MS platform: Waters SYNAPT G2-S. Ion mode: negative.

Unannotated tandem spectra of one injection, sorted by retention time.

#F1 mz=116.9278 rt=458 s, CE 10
strong (>30%): 99.9232 116.9260
medium (5-30%): 97.0197 97.0480

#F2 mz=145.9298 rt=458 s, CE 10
strong (>30%): 77.6626

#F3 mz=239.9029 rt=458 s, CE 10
strong (>30%): 103.1192 130.9642 146.9610 149.9080 151.9240 222.8641 235.8607

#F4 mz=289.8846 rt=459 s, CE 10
strong (>30%): 209.8559 247.8944 249.0565

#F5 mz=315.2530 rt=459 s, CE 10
strong (>30%): 274.7884 297.2457 315.2557
medium (5-30%): 209.8715 271.8803 280.8112

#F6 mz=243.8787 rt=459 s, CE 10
strong (>30%): 143.1251 146.9584 200.8783 225.1544

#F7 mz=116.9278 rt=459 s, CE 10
strong (>30%): 116.9289
medium (5-30%): 99.9234 99.9272 100.9258 102.9878

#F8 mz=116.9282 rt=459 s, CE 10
strong (>30%): 87.0704 88.8792 99.0969 99.9263 116.9275
medium (5-30%): 65.9030 83.8783

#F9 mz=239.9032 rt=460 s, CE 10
strong (>30%): 151.9244 153.9203 174.9579 225.1480 225.1585

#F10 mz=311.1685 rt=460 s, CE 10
strong (>30%): 183.0130 311.1702
medium (5-30%): 174.9542 202.1524 293.8120

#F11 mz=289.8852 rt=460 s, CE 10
strong (>30%): 225.8669 227.8489 227.8605 243.8811 257.0192

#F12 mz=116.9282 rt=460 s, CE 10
strong (>30%): 99.9265 100.9272 116.9286
